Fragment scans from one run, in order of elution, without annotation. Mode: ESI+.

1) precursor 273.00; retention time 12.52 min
m/z 119.083:341; 123.077:173; 146.977:190; 175.149:621; 228.199:708; 255.226:999.

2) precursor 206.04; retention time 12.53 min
m/z 73.026:999.

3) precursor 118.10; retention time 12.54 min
m/z 55.934:101; 58.065:999; 58.942:28; 59.074:288; 59.929:78; 59.933:28; 61.929:53; 63.928:29; 71.929:275; 72.937:639; 76.933:174; 83.929:11; 89.940:166.

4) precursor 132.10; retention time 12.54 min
m/z 61.927:164; 62.929:999; 63.928:133; 71.926:70; 71.935:322; 72.935:344; 73.938:54; 89.938:236; 90.903:238; 90.940:357; 102.954:84; 103.957:682.

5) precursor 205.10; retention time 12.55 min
m/z 59.930:199; 115.056:138; 123.084:999; 129.068:292; 144.089:309; 163.079:493; 163.112:164.

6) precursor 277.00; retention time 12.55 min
m/z 57.067:42; 129.074:95; 131.086:256; 153.072:138; 171.141:73; 179.106:523; 235.168:999; 235.826:86; 259.180:135.

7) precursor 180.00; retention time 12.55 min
m/z 57.934:445; 58.038:223; 73.029:999.

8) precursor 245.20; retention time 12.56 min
m/z 69.069:138; 113.054:705; 115.055:178; 131.084:759; 141.066:788; 142.077:691; 150.135:406; 227.181:999.

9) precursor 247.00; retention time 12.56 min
m/z 107.088:795; 124.087:999; 129.068:873; 173.134:674.

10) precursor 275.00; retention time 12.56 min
m/z 205.002:999.

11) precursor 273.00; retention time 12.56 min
m/z 105.071:143; 130.927:319; 163.072:89; 175.151:184; 193.159:484; 228.192:999; 228.212:315; 240.102:432.

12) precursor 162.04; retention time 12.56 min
m/z 70.065:94; 73.028:999; 98.959:111; 99.974:142; 116.069:559; 131.079:47.

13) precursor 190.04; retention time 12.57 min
m/z 145.065:999.

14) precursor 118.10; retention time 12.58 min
m/z 55.052:23; 55.935:196; 56.942:24; 57.932:24; 58.065:999; 59.072:265; 59.929:95; 61.928:79; 71.929:178; 72.936:461; 76.932:149; 89.939:125.

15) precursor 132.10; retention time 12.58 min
m/z 55.934:106; 61.930:313; 62.929:999; 71.926:180; 72.928:181; 72.937:181; 73.937:337; 90.941:101; 103.962:697.

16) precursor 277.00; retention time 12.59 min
m/z 57.069:76; 73.028:21; 133.103:29; 161.097:32; 175.919:33; 179.104:368; 183.033:34; 183.117:102; 189.129:34; 235.167:999.

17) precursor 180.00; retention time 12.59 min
m/z 180.102:500; 180.112:999.

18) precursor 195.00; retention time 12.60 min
m/z 55.058:61; 65.041:100; 77.038:999; 79.056:110; 91.058:296; 93.067:160; 95.049:813; 95.088:40; 121.024:232; 121.031:228; 136.049:145; 149.057:329; 149.074:101; 151.071:51; 163.070:53; 163.086:317; 167.071:428.

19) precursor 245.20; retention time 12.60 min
m/z 74.936:171; 95.086:128; 121.098:145; 128.060:149; 157.103:82; 164.142:84; 173.132:779; 175.867:175; 203.847:282; 209.174:999; 227.177:397.

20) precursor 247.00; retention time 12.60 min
m/z 124.080:183; 124.093:999; 129.068:62; 175.069:145; 205.856:157.

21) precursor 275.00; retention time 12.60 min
m/z 155.076:468; 157.120:471; 176.972:999; 215.144:275.

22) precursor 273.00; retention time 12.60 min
m/z 109.103:56; 120.883:119; 123.080:60; 164.880:277; 175.148:999; 193.159:150; 228.194:664.

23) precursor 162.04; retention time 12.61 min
m/z 57.934:61; 58.944:23; 70.064:119; 73.028:999; 98.965:120; 99.971:160; 116.070:552; 147.097:49.

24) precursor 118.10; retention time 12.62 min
m/z 55.936:128; 56.050:31; 57.936:16; 58.065:999; 59.072:210; 59.929:130; 61.928:81; 71.930:181; 71.937:35; 72.938:399; 76.933:91; 89.940:148; 100.943:21.

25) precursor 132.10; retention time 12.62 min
m/z 55.938:277; 56.938:37; 61.930:233; 62.929:999; 62.987:39; 63.927:39; 71.929:168; 72.926:84; 72.936:215; 73.935:622; 90.944:71; 103.956:403.

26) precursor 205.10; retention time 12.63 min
m/z 117.076:171; 119.085:173; 123.074:176; 123.084:352; 129.071:990; 144.089:380; 159.119:999; 187.106:433.

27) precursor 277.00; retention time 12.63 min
m/z 109.095:122; 121.097:129; 152.060:144; 199.037:82; 203.142:83; 217.874:259; 231.174:89; 235.170:999.

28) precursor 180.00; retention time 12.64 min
m/z 73.031:728; 137.664:999; 138.099:667.

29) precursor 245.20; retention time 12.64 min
m/z 55.055:184; 67.053:304; 69.070:309; 127.051:558; 171.124:486; 181.180:999; 203.854:706; 227.187:187; 231.866:565.

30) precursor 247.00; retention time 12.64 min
m/z 107.087:696; 109.102:156; 117.064:162; 124.083:999.

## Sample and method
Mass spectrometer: ABI Sciex 5600 TripleTOF
Study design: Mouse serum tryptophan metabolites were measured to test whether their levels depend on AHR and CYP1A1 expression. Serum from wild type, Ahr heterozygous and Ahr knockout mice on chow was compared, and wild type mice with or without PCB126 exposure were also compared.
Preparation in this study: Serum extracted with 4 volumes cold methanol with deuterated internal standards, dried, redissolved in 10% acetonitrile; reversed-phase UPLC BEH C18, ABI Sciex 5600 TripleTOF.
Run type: standard
Run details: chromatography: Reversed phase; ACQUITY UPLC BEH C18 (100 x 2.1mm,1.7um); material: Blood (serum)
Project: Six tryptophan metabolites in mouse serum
